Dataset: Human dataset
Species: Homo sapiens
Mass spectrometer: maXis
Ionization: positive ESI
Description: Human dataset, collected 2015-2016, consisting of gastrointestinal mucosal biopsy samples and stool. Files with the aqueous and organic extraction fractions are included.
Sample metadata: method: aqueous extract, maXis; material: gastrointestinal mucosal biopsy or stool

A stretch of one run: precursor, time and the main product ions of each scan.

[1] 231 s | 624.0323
DOMINANT (>25%): 622.029 | INTERMEDIATE (5-25%): 540.004 | MINOR (<5%): 477.989

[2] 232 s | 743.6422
DOMINANT (>25%): 129.102, 155.082, 227.103, 268.125, 363.199, 393.212, 492.283, 571.320, 628.338, 725.388

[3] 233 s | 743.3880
DOMINANT (>25%): 129.101, 199.104, 250.117, 323.172, 363.199, 474.271, 492.282, 725.390, 726.394, 741.414

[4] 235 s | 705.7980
DOMINANT (>25%): 120.080, 129.102, 226.118, 244.126 | INTERMEDIATE (5-25%): 155.083, 185.093, 230.116, 350.135, 530.193, 569.254

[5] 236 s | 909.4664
DOMINANT (>25%): 120.080, 129.103, 156.075, 171.113, 199.106, 226.115, 356.136, 420.220, 549.265, 557.292

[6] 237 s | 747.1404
DOMINANT (>25%): 129.102, 136.075, 155.080, 227.102, 230.149, 237.119, 370.697, 492.278, 740.390, 741.391

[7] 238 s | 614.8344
DOMINANT (>25%): 129.101, 136.075, 169.135, 199.106, 213.090, 226.119, 227.103, 339.201, 565.296, 613.333

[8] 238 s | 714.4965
DOMINANT (>25%): 129.102, 199.107, 216.134, 227.101, 230.148, 297.193, 315.202 | INTERMEDIATE (5-25%): 155.081, 258.090, 487.230

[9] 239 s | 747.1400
DOMINANT (>25%): 129.102, 227.100, 230.149, 370.697, 393.215, 492.281, 493.283, 586.318, 643.338, 740.389

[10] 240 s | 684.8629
DOMINANT (>25%): 129.101, 155.081, 185.089, 227.102, 252.130, 318.145 | INTERMEDIATE (5-25%): 195.113, 197.128, 201.128, 622.027

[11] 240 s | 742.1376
DOMINANT (>25%): 129.101, 136.073, 155.081, 169.130, 197.131, 227.102, 230.146, 315.203, 487.241, 628.842

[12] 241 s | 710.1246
DOMINANT (>25%): 129.102, 155.081, 169.134, 197.127, 199.107, 213.086, 226.117, 227.101, 230.148, 329.219

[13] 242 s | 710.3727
DOMINANT (>25%): 129.102, 169.132, 197.128, 230.149 | INTERMEDIATE (5-25%): 141.099, 155.079, 199.105, 226.117, 227.102, 329.218

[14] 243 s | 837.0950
DOMINANT (>25%): 129.101, 136.075, 155.080, 169.132, 197.129, 199.106, 227.103, 230.149, 315.202, 547.284

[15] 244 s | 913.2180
DOMINANT (>25%): 129.102, 155.078, 171.113, 199.108, 212.138, 216.133, 227.102, 315.205, 356.144, 456.719

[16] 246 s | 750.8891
DOMINANT (>25%): 129.101, 136.076, 201.121, 227.103, 230.151, 268.130, 378.201, 474.270, 492.281 | INTERMEDIATE (5-25%): 493.283

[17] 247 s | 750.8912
DOMINANT (>25%): 129.102, 136.075, 230.148, 318.144, 378.199, 393.211, 474.268, 492.278, 658.337, 688.401

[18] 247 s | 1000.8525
DOMINANT (>25%): 129.101, 136.071, 226.118, 228.169, 230.149, 393.209, 474.275, 492.279, 547.295, 1000.845

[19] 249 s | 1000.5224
DOMINANT (>25%): 129.103, 230.147, 265.118, 393.210, 492.277, 740.405 | INTERMEDIATE (5-25%): 155.081, 199.107, 764.643, 826.930

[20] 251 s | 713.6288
DOMINANT (>25%): 129.101, 155.082, 169.133, 185.092, 197.128, 199.103, 214.154, 227.100, 230.150, 466.230

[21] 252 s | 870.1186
DOMINANT (>25%): 129.103, 157.096, 169.132, 197.128, 227.102, 296.194, 547.292, 548.281, 740.394, 755.384

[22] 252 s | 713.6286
DOMINANT (>25%): 110.070, 129.100, 136.074, 148.061, 169.132, 197.128, 201.122, 214.153, 230.146, 329.219

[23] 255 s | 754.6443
DOMINANT (>25%): 129.101, 155.080, 169.132, 250.117, 268.128, 378.197, 393.214, 492.279, 493.280, 658.336

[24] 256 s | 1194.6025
DOMINANT (>25%): 156.075, 356.135, 420.224, 549.267, 606.323, 910.458, 910.951, 911.456, 912.423, 1194.598

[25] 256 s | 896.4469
DOMINANT (>25%): 136.074, 257.124, 342.187, 357.213, 358.214, 380.147, 454.264, 455.268, 551.315, 552.321

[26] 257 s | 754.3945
DOMINANT (>25%): 129.102, 136.075, 155.080, 169.134, 230.149, 268.128, 378.196, 393.212, 492.278, 658.337

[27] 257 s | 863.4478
DOMINANT (>25%): 173.127, 183.148, 201.122, 272.160, 325.185, 373.207, 453.243 | INTERMEDIATE (5-25%): 243.106, 258.108, 342.212

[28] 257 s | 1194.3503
DOMINANT (>25%): 156.078, 356.139, 456.715, 549.264, 662.346, 910.454, 910.951, 911.457, 912.422, 1194.344

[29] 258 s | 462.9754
DOMINANT (>25%): 110.070, 120.081, 136.075, 147.113, 166.062, 235.120, 237.119, 257.139 | INTERMEDIATE (5-25%): 116.072, 207.123

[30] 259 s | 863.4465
DOMINANT (>25%): 157.097, 173.128, 183.151, 199.106, 201.123, 272.157 | INTERMEDIATE (5-25%): 226.152, 276.114, 386.201, 555.223

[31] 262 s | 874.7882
DOMINANT (>25%): 129.102, 169.133, 197.127, 198.129, 296.197, 660.367, 755.392 | INTERMEDIATE (5-25%): 201.074, 318.145, 756.400

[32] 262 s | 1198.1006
DOMINANT (>25%): 156.077, 356.137, 380.145, 420.221, 457.220, 910.454, 910.957, 911.457, 912.421, 1198.095

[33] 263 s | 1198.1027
DOMINANT (>25%): 136.075, 156.075, 356.136, 362.132, 420.222, 456.716, 910.452, 910.956, 912.421, 1198.100

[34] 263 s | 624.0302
DOMINANT (>25%): 622.029 | INTERMEDIATE (5-25%): 540.005 | MINOR (<5%): 477.988

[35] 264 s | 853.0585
DOMINANT (>25%): 104.053, 157.096, 238.117, 256.127, 292.077, 305.098, 339.168, 408.105, 431.141, 465.128

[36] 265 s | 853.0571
DOMINANT (>25%): 104.052, 185.091, 256.127, 292.078, 305.096, 408.105, 431.138, 465.128, 485.231, 588.303

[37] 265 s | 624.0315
DOMINANT (>25%): 622.029 | INTERMEDIATE (5-25%): 540.005 | MINOR (<5%): 477.989, 558.014

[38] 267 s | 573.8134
DOMINANT (>25%): 120.080, 144.065, 217.135, 219.138, 245.125, 437.763, 473.763, 496.289, 517.271, 573.817

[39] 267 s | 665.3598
DOMINANT (>25%): 622.026 | INTERMEDIATE (5-25%): 129.100, 136.072, 147.110, 185.166, 243.170, 406.714, 477.986, 602.018, 623.026

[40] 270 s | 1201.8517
DOMINANT (>25%): 120.080, 356.138, 357.142, 456.716, 485.177, 910.453, 910.957, 911.463, 912.419, 1201.849

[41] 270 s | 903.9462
DOMINANT (>25%): 129.104, 136.074, 454.262, 551.317 | INTERMEDIATE (5-25%): 216.131, 226.119, 227.101, 362.131, 380.149, 523.200

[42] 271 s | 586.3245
DOMINANT (>25%): 120.080, 129.101, 186.087, 187.074, 226.119, 227.102, 233.163, 311.206, 467.296, 536.325

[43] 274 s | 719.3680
DOMINANT (>25%): 120.081, 129.101, 136.076, 185.165, 213.161, 231.103, 325.152 | INTERMEDIATE (5-25%): 199.109, 227.153, 326.169

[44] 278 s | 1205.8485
DOMINANT (>25%): 156.078, 226.118, 356.136, 380.144, 420.224, 456.710, 910.447, 910.956, 911.449, 912.417

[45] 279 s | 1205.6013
DOMINANT (>25%): 136.076, 156.078, 352.140, 356.135, 420.222, 557.293, 606.324, 910.450, 910.962, 912.420

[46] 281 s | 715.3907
DOMINANT (>25%): 129.102, 136.075, 199.107, 227.101 | INTERMEDIATE (5-25%): 120.081, 155.080, 183.149, 230.148, 343.208, 430.196

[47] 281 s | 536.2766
DOMINANT (>25%): 120.080, 206.099, 248.159, 251.121, 279.116, 349.202, 446.260 | INTERMEDIATE (5-25%): 207.108, 233.167, 447.266

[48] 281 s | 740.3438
DOMINANT (>25%): 129.101, 136.076, 227.102 | INTERMEDIATE (5-25%): 120.081, 155.078, 199.107, 226.116, 230.147, 487.226, 658.295

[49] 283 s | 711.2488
DOMINANT (>25%): 129.102, 199.106, 227.103 | INTERMEDIATE (5-25%): 120.082, 136.075, 184.152, 187.070, 381.177, 395.153, 568.287

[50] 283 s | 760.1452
DOMINANT (>25%): 110.072, 129.102, 136.078, 169.096, 183.148, 197.127, 199.107, 226.118, 227.102, 240.134

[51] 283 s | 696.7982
DOMINANT (>25%): 129.102, 155.082, 199.106, 227.102 | INTERMEDIATE (5-25%): 136.073, 169.131, 183.147, 226.116, 311.205, 487.228

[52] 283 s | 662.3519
DOMINANT (>25%): 120.080, 129.102, 130.101, 157.135, 199.107, 226.118, 227.105, 311.209, 602.025, 622.023

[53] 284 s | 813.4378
DOMINANT (>25%): 129.102, 199.107, 227.102 | INTERMEDIATE (5-25%): 155.080, 226.119, 228.105, 311.207, 430.193, 487.227, 566.367

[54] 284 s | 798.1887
DOMINANT (>25%): 120.081, 129.102, 136.077, 155.082, 199.107, 226.116, 227.102, 355.156 | INTERMEDIATE (5-25%): 230.149, 242.111

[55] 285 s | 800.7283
DOMINANT (>25%): 129.101, 155.081, 199.107, 226.118, 227.103, 230.147, 487.230 | INTERMEDIATE (5-25%): 159.091, 197.128, 355.154

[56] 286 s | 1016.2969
DOMINANT (>25%): 129.102, 199.107, 430.185 | INTERMEDIATE (5-25%): 136.075, 183.147, 227.104, 230.148, 315.203, 370.702, 550.284

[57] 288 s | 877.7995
DOMINANT (>25%): 129.102, 155.082, 199.107, 227.102 | INTERMEDIATE (5-25%): 169.135, 183.149, 226.119, 230.146, 370.696, 582.351

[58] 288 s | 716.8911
DOMINANT (>25%): 110.071, 120.080, 129.102, 136.076, 155.081, 199.107, 227.102 | INTERMEDIATE (5-25%): 226.119, 318.141, 437.202

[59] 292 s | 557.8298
DOMINANT (>25%): 129.103, 133.085, 144.077, 166.088, 177.113, 221.136, 227.106, 283.178, 349.208, 361.200

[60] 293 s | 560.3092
DOMINANT (>25%): 120.080, 557.303, 560.309 | INTERMEDIATE (5-25%): 133.086, 175.107, 177.115, 187.109, 242.190, 243.113, 358.167

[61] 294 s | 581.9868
DOMINANT (>25%): 120.081, 129.102, 155.082, 199.105, 213.087, 226.120, 242.185, 246.181, 301.114, 333.150

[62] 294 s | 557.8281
DOMINANT (>25%): 129.102, 130.104, 133.088, 177.111, 184.165, 227.138, 309.165, 338.161, 358.204, 537.816

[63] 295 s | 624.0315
DOMINANT (>25%): 622.029 | INTERMEDIATE (5-25%): 477.987, 540.005

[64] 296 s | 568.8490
DOMINANT (>25%): 113.059, 124.082, 133.085, 144.078, 166.088, 177.112 | INTERMEDIATE (5-25%): 102.069, 129.101, 187.152, 221.134

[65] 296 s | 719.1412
DOMINANT (>25%): 104.054, 119.052, 129.101, 226.119, 227.101, 622.034 | INTERMEDIATE (5-25%): 110.074, 130.103, 173.093, 199.108

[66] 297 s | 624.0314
DOMINANT (>25%): 622.029 | INTERMEDIATE (5-25%): 477.988, 540.005 | MINOR (<5%): 558.015

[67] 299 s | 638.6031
DOMINANT (>25%): 120.080, 129.102, 155.078, 183.112, 199.108, 226.115, 227.102, 242.115, 246.180, 602.024

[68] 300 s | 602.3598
DOMINANT (>25%): 124.078, 129.101, 133.084, 134.091, 144.078, 155.098, 157.099, 166.088, 177.111, 188.103

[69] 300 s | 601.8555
DOMINANT (>25%): 120.078, 129.101, 133.087, 144.074, 166.088, 177.113, 188.098, 245.144, 457.212, 572.808

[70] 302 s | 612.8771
DOMINANT (>25%): 102.068, 133.085, 136.062, 144.078, 155.098, 177.110, 221.138 | INTERMEDIATE (5-25%): 120.076, 129.104, 175.094

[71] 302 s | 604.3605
DOMINANT (>25%): 102.070, 110.070, 133.086, 155.097, 177.112 | INTERMEDIATE (5-25%): 136.060, 146.090, 209.988, 414.825, 424.001

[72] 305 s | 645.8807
DOMINANT (>25%): 102.068, 110.070, 133.086, 144.079, 166.089, 177.110, 188.102, 210.115, 221.137, 644.010

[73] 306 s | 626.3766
DOMINANT (>25%): 623.030, 624.032 | INTERMEDIATE (5-25%): 102.067, 133.085, 177.111, 394.972, 477.990, 541.006, 559.021, 622.028

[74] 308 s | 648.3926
DOMINANT (>25%): 124.081, 129.103, 133.086, 155.103, 177.112 | INTERMEDIATE (5-25%): 101.074, 102.067, 175.099, 226.157, 377.753

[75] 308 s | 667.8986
DOMINANT (>25%): 133.086, 622.033 | INTERMEDIATE (5-25%): 129.102, 144.079, 166.092, 177.113, 188.106, 221.137, 540.013, 623.035

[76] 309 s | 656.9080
DOMINANT (>25%): 102.068, 104.062, 124.082, 131.073, 133.086, 134.090, 144.077, 155.098, 177.113, 221.136

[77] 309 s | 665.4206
DOMINANT (>25%): 133.086, 622.029 | INTERMEDIATE (5-25%): 129.102, 144.078, 155.100, 166.090, 177.114, 199.124, 221.139, 623.041

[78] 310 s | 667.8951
DOMINANT (>25%): 622.027 | INTERMEDIATE (5-25%): 120.082, 129.103, 133.085, 177.111, 210.112, 226.149, 477.989, 622.105, 623.029

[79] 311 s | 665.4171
DOMINANT (>25%): 622.028 | INTERMEDIATE (5-25%): 110.071, 133.086, 177.110, 199.105, 240.128, 540.005, 622.111, 623.029, 626.295

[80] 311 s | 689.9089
DOMINANT (>25%): 129.102, 133.086, 144.076, 166.090, 177.111, 221.137, 226.152 | INTERMEDIATE (5-25%): 178.114, 186.088, 188.101

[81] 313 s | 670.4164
DOMINANT (>25%): 120.084, 124.082, 136.078, 237.138, 622.039, 623.043 | INTERMEDIATE (5-25%): 110.075, 187.111, 213.092, 624.058

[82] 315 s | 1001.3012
DOMINANT (>25%): 129.109, 172.124, 217.148 | INTERMEDIATE (5-25%): 136.083, 212.114, 218.150, 245.144, 297.206, 979.380, 979.469

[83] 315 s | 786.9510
DOMINANT (>25%): 120.087, 129.109, 136.083, 166.094, 172.124, 212.113, 217.148 | INTERMEDIATE (5-25%): 223.118, 226.130, 227.114

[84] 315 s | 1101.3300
DOMINANT (>25%): 217.147 | INTERMEDIATE (5-25%): 129.109, 136.082, 172.124, 212.113, 218.150, 245.143, 297.206, 324.171, 740.429

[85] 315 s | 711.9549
DOMINANT (>25%): 104.058, 110.076, 129.108, 136.082, 149.082, 187.153, 215.150, 242.161, 260.118, 373.205

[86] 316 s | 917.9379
DOMINANT (>25%): 129.108, 172.123, 217.147 | INTERMEDIATE (5-25%): 136.082, 166.093, 212.112, 218.149, 227.112, 245.142, 297.205

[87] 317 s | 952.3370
DOMINANT (>25%): 129.108, 136.081, 149.079, 187.152, 217.146, 243.141, 260.118, 373.205, 401.182, 725.960

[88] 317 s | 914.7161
DOMINANT (>25%): 129.108, 136.082, 172.123, 217.146 | INTERMEDIATE (5-25%): 166.093, 212.113, 226.128, 230.124, 245.142, 297.205

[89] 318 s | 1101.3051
DOMINANT (>25%): 129.106, 172.120, 217.143, 245.137 | INTERMEDIATE (5-25%): 136.080, 212.109, 218.145, 297.200, 325.195, 740.411

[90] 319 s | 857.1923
DOMINANT (>25%): 104.055, 129.106, 136.079, 166.089, 172.119, 187.149, 217.142, 227.107, 260.111 | INTERMEDIATE (5-25%): 215.143

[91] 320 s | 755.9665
DOMINANT (>25%): 110.073, 120.083, 129.106, 133.091, 136.079, 166.092, 171.115, 177.116, 183.153, 217.138

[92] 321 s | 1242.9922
DOMINANT (>25%): 305.104, 431.149, 465.137, 536.175 | INTERMEDIATE (5-25%): 104.055, 292.083, 408.114, 466.139, 467.135, 485.243

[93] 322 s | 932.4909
DOMINANT (>25%): 104.055, 120.083, 129.105, 136.078, 166.089, 292.083, 305.104, 408.115, 431.149, 465.137

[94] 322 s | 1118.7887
DOMINANT (>25%): 104.055, 292.083, 305.104, 408.115, 431.149, 465.138, 536.176 | INTERMEDIATE (5-25%): 129.105, 466.140, 485.243

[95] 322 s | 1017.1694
DOMINANT (>25%): 104.054, 129.105, 136.078, 292.083, 305.104, 408.115, 431.149, 465.138, 485.244, 536.175

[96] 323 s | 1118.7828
DOMINANT (>25%): 104.054, 129.103, 292.082, 305.102, 408.112, 431.146, 465.135, 485.242, 536.172 | INTERMEDIATE (5-25%): 466.137

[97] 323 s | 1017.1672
DOMINANT (>25%): 104.054, 129.104, 136.078, 292.082, 305.102, 408.112, 431.146, 465.134, 466.138, 536.172

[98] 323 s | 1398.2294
DOMINANT (>25%): 305.102, 431.145, 465.135, 536.172 | INTERMEDIATE (5-25%): 292.082, 408.113, 466.138, 467.132, 485.240, 537.174

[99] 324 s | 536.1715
DOMINANT (>25%): 124.081, 133.086, 144.078, 152.060, 166.089, 174.076, 177.113, 221.141, 235.098, 437.250

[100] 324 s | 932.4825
DOMINANT (>25%): 104.054, 110.073, 120.082, 129.103, 136.077, 166.088, 292.080, 305.101, 431.145, 465.133

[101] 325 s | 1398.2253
DOMINANT (>25%): 305.101, 431.145, 465.132, 536.170 | INTERMEDIATE (5-25%): 104.054, 292.080, 408.111, 466.134, 467.129, 485.239

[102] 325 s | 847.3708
DOMINANT (>25%): 129.103, 136.077, 166.088, 172.116, 212.104, 217.138, 223.108, 226.120 | INTERMEDIATE (5-25%): 227.105, 325.188

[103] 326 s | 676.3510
DOMINANT (>25%): 129.102, 131.081, 159.075, 183.151, 203.066, 211.145, 240.132, 340.186, 389.130, 468.278

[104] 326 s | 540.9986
DOMINANT (>25%): 102.067, 133.086, 146.093, 155.096, 177.113, 221.142 | INTERMEDIATE (5-25%): 124.081, 131.067, 134.090, 144.076

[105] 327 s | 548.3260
DOMINANT (>25%): 102.067, 124.080, 133.086, 144.075, 166.089, 177.111, 221.135 | INTERMEDIATE (5-25%): 134.089, 155.098, 178.111

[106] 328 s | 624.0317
DOMINANT (>25%): 622.030 | INTERMEDIATE (5-25%): 540.006 | MINOR (<5%): 477.989

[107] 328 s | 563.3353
DOMINANT (>25%): 102.067, 133.085, 144.078, 155.100, 166.090, 177.111, 188.100, 221.142, 437.235 | INTERMEDIATE (5-25%): 131.065

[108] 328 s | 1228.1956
DOMINANT (>25%): 129.100, 136.076, 169.097, 217.136, 287.146, 297.190, 324.156, 325.188, 329.181, 740.392

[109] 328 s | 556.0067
DOMINANT (>25%): 102.067, 124.080, 133.086, 144.075, 155.100, 166.089, 177.111, 481.262, 525.278 | INTERMEDIATE (5-25%): 188.100

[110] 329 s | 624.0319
DOMINANT (>25%): 622.029 | INTERMEDIATE (5-25%): 540.004 | MINOR (<5%): 477.988

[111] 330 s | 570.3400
DOMINANT (>25%): 124.080, 133.087, 146.092, 177.114 | INTERMEDIATE (5-25%): 144.077, 155.102, 166.090, 287.145, 393.208, 525.281

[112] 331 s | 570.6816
DOMINANT (>25%): 102.068, 133.086, 146.092, 155.099, 166.087, 177.110 | INTERMEDIATE (5-25%): 124.080, 221.139, 481.257, 490.010

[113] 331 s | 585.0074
DOMINANT (>25%): 124.081, 133.085, 144.076, 155.098, 168.104, 177.113, 188.102, 210.114, 221.135, 265.163

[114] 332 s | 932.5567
DOMINANT (>25%): 110.072, 120.080, 129.102, 136.076, 166.086, 292.077, 305.097, 408.105, 431.139, 465.127

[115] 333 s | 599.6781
DOMINANT (>25%): 102.066, 133.086, 144.077, 166.090, 177.110, 188.102 | INTERMEDIATE (5-25%): 146.094, 199.093, 210.113, 243.115

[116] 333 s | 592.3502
DOMINANT (>25%): 102.067, 133.085, 155.098, 177.111 | INTERMEDIATE (5-25%): 134.088, 144.074, 146.092, 152.056, 166.088, 265.161

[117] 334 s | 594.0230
DOMINANT (>25%): 102.068, 124.082, 133.085, 146.091, 177.111 | INTERMEDIATE (5-25%): 134.092, 152.056, 155.101, 166.089, 215.135

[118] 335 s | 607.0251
DOMINANT (>25%): 133.085, 166.087, 177.110, 221.139 | INTERMEDIATE (5-25%): 124.079, 136.063, 146.093, 155.097, 210.115, 349.190
